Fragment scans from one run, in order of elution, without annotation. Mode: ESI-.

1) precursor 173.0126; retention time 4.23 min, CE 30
136.943 = 100
154.945 = 35

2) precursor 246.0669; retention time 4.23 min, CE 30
130.091 = 100

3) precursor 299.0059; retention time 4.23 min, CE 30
59.014 = 88
61.989 = 7
156.982 = 29
157.035 = 14
172.902 = 8
173.012 = 80
217.000 = 100
223.031 = 22

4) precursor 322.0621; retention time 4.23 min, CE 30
141.981 = 31
147.041 = 47
164.068 = 100
169.975 = 51
169.986 = 34

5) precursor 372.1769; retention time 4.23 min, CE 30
125.078 = 20
187.074 = 100

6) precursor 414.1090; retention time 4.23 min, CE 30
59.014 = 9
130.084 = 7
186.125 = 25
256.200 = 39
272.095 = 100
306.092 = 85

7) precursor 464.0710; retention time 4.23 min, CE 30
171.092 = 91
322.038 = 100
322.070 = 50

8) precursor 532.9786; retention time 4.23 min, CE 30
130.095 = 22
217.002 = 100
374.979 = 44
374.997 = 62

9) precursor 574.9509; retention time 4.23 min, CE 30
399.193 = 28
432.916 = 29
512.939 = 100

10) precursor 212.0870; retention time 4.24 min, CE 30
130.087 = 100

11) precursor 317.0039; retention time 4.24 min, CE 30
59.014 = 29
115.029 = 7
132.984 = 7
156.981 = 7
159.015 = 100
173.012 = 40
176.900 = 8
212.939 = 6
217.006 = 45
256.977 = 14

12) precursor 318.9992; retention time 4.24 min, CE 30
59.013 = 91
158.957 = 99
161.008 = 100
161.024 = 60
176.967 = 42

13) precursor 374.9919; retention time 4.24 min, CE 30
59.015 = 15
156.986 = 4
173.013 = 20
217.002 = 100
285.074 = 1

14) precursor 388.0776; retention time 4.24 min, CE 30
59.014 = 14
130.089 = 10
212.078 = 26
216.997 = 59
228.062 = 40
256.990 = 100
272.085 = 44
288.084 = 45

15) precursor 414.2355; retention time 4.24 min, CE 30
59.016 = 22
130.059 = 15
130.087 = 66
183.111 = 9
201.024 = 9
272.106 = 100
397.200 = 25

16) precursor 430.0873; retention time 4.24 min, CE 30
130.087 = 18
201.022 = 3
217.001 = 25
272.095 = 43
272.119 = 3
288.073 = 100

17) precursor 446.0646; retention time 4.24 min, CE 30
130.086 = 28
216.994 = 5
217.005 = 18
228.051 = 23
288.077 = 100

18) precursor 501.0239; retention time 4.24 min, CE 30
130.083 = 9
201.021 = 23
201.031 = 4
217.002 = 100
359.015 = 55
412.954 = 20

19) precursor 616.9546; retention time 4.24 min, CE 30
572.960 = 100

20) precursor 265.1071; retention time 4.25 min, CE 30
59.013 = 3
96.961 = 100

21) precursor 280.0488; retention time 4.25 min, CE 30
59.015 = 82
61.989 = 100
100.046 = 24
101.022 = 36
119.035 = 26
140.076 = 9

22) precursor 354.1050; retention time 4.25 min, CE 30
61.988 = 48
130.088 = 62
272.105 = 100

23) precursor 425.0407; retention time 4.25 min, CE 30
59.015 = 36
201.025 = 100

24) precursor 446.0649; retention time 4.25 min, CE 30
130.088 = 6
217.005 = 15
288.080 = 100

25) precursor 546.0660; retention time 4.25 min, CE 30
317.002 = 9
370.057 = 20
370.073 = 100

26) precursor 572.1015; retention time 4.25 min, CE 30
130.089 = 59
374.898 = 100
430.096 = 86
485.273 = 91

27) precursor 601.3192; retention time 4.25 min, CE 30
556.967 = 50
557.278 = 25
557.305 = 100
601.323 = 19

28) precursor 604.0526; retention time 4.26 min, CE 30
446.061 = 23
517.255 = 100

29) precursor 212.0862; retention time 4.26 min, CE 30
130.088 = 100

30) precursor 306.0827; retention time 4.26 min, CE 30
147.047 = 57
164.070 = 100

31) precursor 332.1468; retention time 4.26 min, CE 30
59.015 = 43
110.026 = 22
127.053 = 80
130.088 = 97
135.016 = 33
153.032 = 79
170.080 = 18
200.136 = 100

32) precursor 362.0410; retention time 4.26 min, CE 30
59.015 = 100
130.089 = 12
219.007 = 31
230.935 = 16
230.951 = 55
258.943 = 25

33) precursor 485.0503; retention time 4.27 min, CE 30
201.022 = 70
343.034 = 100

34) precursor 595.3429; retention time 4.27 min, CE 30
412.242 = 18
595.347 = 100

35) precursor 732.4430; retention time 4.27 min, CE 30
732.421 = 13
732.446 = 100

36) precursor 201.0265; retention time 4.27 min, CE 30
59.015 = 100
113.048 = 1
157.036 = 2

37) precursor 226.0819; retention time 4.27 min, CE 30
59.014 = 12
130.087 = 100

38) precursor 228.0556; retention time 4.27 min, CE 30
130.083 = 100
130.088 = 44

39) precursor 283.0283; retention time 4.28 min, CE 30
59.014 = 17
61.989 = 100
130.092 = 2
157.036 = 7
201.022 = 17

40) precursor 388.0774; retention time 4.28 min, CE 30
59.016 = 29
159.014 = 21
212.076 = 67
212.096 = 37
224.024 = 19
256.981 = 27
284.976 = 85
288.071 = 100
298.017 = 15
341.043 = 47

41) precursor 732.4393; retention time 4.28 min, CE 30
732.446 = 100

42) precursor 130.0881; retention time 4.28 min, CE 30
45.000 = 100

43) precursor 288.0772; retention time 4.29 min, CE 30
59.015 = 2
130.088 = 100
142.968 = 4
226.040 = 6
288.080 = 2

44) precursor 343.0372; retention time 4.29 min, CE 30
59.014 = 79
116.075 = 4
130.088 = 15
157.034 = 31
201.025 = 100

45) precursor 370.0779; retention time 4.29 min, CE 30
61.989 = 8
130.089 = 100
217.004 = 7
288.067 = 17
288.083 = 41

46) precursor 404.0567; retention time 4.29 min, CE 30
174.993 = 20
272.959 = 100
300.954 = 66

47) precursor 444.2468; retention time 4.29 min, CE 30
130.088 = 8
186.129 = 9
243.146 = 9
256.194 = 9
370.241 = 5
414.234 = 100
444.245 = 12

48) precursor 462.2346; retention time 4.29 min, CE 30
59.013 = 59
169.088 = 100
218.111 = 57
388.205 = 61

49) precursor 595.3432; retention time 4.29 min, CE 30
296.162 = 11
595.339 = 100

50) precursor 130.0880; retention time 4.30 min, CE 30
44.999 = 28
113.060 = 39
130.089 = 100

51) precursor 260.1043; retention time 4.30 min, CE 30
73.042 = 100
164.073 = 75

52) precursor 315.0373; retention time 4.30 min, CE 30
59.013 = 23
59.018 = 15
80.966 = 18
156.984 = 100
217.002 = 59
248.973 = 42
255.228 = 43
255.239 = 80
315.042 = 12

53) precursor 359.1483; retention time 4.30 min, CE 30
59.014 = 49
130.089 = 6
156.975 = 2
157.039 = 4
173.013 = 19
201.023 = 28
217.002 = 100
359.151 = 9

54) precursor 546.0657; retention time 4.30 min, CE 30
370.066 = 100
414.965 = 53
509.994 = 78
528.062 = 40

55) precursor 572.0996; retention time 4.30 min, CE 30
272.093 = 54
414.117 = 27
430.070 = 9
430.098 = 100
485.280 = 14
536.207 = 41

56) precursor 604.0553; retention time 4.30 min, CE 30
130.089 = 13
201.027 = 11
374.993 = 44
446.047 = 16
446.073 = 100
568.133 = 18

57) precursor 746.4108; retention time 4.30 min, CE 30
746.422 = 100

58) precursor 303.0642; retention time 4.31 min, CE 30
74.022 = 31
100.006 = 24
158.967 = 76
159.019 = 46
161.014 = 100

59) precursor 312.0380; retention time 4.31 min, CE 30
59.016 = 26
61.994 = 100
212.079 = 74

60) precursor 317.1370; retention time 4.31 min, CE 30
59.015 = 80
115.025 = 43
130.091 = 24
159.016 = 83
170.049 = 14
173.015 = 32
201.025 = 35
217.005 = 100
255.227 = 22
256.994 = 42

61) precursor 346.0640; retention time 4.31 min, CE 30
61.991 = 18
130.083 = 39
170.063 = 39
201.020 = 11
214.976 = 33
242.963 = 100

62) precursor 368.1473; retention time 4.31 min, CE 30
171.103 = 100

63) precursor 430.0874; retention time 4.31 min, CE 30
59.015 = 5
130.090 = 37
217.002 = 48
228.052 = 2
272.097 = 25
272.111 = 7
288.073 = 100
288.101 = 5

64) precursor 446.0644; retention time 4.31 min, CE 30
130.087 = 24
217.002 = 24
217.017 = 4
288.076 = 100
288.104 = 4
304.024 = 5
416.235 = 8

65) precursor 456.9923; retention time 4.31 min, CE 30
201.028 = 3
217.003 = 100
356.980 = 7
375.003 = 8

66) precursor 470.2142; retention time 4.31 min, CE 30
130.092 = 9
171.100 = 61
370.063 = 30
388.076 = 76
396.182 = 100
426.252 = 64
440.254 = 81

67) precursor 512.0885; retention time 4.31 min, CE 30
216.999 = 24
228.141 = 12
288.064 = 27
430.079 = 100

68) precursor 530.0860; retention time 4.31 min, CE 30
317.070 = 29
370.056 = 95
399.007 = 66
410.126 = 100
470.157 = 71

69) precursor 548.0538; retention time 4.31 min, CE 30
504.249 = 33
512.003 = 25
518.248 = 100

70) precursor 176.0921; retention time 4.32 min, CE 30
59.015 = 100

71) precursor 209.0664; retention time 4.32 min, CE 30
59.016 = 100

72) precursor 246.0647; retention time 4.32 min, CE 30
98.976 = 75
130.091 = 100
142.967 = 60

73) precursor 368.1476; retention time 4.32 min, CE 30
130.085 = 16
161.070 = 27
171.101 = 100

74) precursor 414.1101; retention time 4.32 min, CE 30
59.017 = 8
114.053 = 9
130.090 = 100
169.097 = 16
173.088 = 8
186.121 = 14
201.020 = 13
272.096 = 37
283.151 = 10

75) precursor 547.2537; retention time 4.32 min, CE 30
217.002 = 8
257.153 = 2
517.238 = 50
517.261 = 16
529.244 = 12
547.254 = 100

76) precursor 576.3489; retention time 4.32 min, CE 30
136.049 = 3
414.957 = 2
576.350 = 100

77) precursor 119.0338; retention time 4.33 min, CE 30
59.014 = 100

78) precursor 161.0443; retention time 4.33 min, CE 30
41.004 = 36
57.037 = 100
59.014 = 51
97.025 = 19

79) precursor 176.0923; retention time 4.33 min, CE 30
59.015 = 100

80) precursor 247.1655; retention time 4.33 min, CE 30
130.088 = 100

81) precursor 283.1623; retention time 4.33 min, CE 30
59.013 = 4
59.017 = 3
130.087 = 100
165.069 = 7

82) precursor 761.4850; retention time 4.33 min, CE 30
59.014 = 3
176.092 = 100
293.171 = 13

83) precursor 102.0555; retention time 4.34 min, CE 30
42.000 = 100

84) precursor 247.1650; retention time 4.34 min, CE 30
130.088 = 100

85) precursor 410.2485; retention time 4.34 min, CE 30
59.014 = 100
130.086 = 10
176.093 = 19

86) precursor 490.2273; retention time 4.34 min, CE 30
148.051 = 27
201.101 = 16
223.104 = 29
446.210 = 87
490.235 = 100

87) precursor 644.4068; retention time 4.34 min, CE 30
59.014 = 10
176.092 = 100

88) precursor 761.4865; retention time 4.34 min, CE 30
59.015 = 3
176.091 = 100
293.170 = 14

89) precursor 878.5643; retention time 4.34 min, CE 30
59.014 = 2
176.092 = 100
293.170 = 59
410.244 = 6
527.324 = 7

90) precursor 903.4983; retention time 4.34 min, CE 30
176.093 = 29
201.025 = 64
318.101 = 100
410.240 = 16
435.180 = 10
527.309 = 7
527.338 = 7
552.266 = 29

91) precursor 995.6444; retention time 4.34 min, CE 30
59.014 = 2
176.090 = 89
293.169 = 83
410.248 = 19
525.648 = 2
527.323 = 100
527.380 = 3
644.400 = 13
644.421 = 4
761.487 = 3

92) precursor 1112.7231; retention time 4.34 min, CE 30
176.092 = 24
293.170 = 37
410.250 = 5
527.327 = 100
527.371 = 2
644.349 = 1
644.408 = 90
761.481 = 44
878.532 = 1
878.571 = 6

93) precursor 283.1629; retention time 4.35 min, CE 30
59.016 = 24
130.090 = 100
166.028 = 5

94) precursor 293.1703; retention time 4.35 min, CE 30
59.014 = 100

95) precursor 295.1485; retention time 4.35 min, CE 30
59.014 = 77
60.017 = 11
60.994 = 100
61.019 = 8
61.022 = 12
75.006 = 9
116.076 = 8

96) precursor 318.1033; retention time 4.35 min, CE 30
59.014 = 100
141.002 = 3
157.034 = 22
201.024 = 59

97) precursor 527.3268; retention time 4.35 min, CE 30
59.014 = 52
102.054 = 1
176.092 = 100

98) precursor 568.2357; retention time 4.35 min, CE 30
176.090 = 2
217.004 = 100

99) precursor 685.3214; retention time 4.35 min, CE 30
216.320 = 3
217.003 = 100

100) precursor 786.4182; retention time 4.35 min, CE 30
201.022 = 100
318.102 = 26
318.116 = 13

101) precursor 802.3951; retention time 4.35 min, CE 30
173.011 = 1
217.003 = 100
334.080 = 19

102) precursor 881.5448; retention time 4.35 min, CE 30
176.093 = 39
177.097 = 16
178.073 = 100
179.066 = 23
293.171 = 29
294.177 = 26
295.142 = 38
295.155 = 20
296.150 = 18
530.323 = 16

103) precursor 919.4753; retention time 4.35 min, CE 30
217.003 = 100
334.076 = 38
334.101 = 3
451.152 = 6
451.169 = 2
568.253 = 7

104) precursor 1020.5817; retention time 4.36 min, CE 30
201.025 = 34
318.105 = 100
318.128 = 3
435.180 = 25
552.119 = 1
552.264 = 58
669.221 = 2
669.333 = 7
669.354 = 4
669.403 = 1

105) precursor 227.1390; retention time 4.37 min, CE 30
114.055 = 56
181.133 = 100

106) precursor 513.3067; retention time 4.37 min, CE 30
257.165 = 3
513.302 = 100

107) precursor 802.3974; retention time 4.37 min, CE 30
217.001 = 100
334.080 = 19

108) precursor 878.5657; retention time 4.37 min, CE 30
59.014 = 1
176.092 = 100
293.170 = 53
410.250 = 6
527.314 = 2
527.334 = 5

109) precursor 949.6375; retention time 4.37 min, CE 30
130.092 = 6
176.092 = 20
247.165 = 100
293.173 = 36
364.244 = 10
598.393 = 12

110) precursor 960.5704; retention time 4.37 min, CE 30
141.016 = 100
258.087 = 25
258.101 = 61
374.980 = 15

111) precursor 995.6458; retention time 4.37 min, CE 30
176.092 = 83
293.171 = 62
410.247 = 27
527.326 = 100
644.407 = 25

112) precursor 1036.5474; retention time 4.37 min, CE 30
176.092 = 3
217.003 = 86
334.081 = 81
451.139 = 8
451.164 = 43
568.240 = 100
685.323 = 40

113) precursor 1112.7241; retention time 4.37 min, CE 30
176.092 = 15
293.169 = 44
410.250 = 4
527.325 = 100
527.361 = 2
644.402 = 92
761.452 = 1
761.482 = 50
761.506 = 17
878.552 = 3

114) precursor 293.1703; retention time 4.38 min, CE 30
59.015 = 100

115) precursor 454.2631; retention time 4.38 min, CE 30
114.055 = 17
454.264 = 100

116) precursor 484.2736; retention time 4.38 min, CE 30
440.250 = 100
454.269 = 76

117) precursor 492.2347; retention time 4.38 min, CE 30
127.050 = 34
141.017 = 83
492.241 = 100

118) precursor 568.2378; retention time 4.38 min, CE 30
217.003 = 100

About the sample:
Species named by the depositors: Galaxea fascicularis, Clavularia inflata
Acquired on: ABI Sciex 6600 TripleTOF
Study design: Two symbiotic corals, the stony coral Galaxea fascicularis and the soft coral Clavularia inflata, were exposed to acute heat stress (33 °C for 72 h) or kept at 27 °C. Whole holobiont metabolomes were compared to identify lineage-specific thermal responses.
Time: 72 h
Treatment: control (27 °C)
Material: whole coral holobiont
Method: HILIC, negative mode
Dataset: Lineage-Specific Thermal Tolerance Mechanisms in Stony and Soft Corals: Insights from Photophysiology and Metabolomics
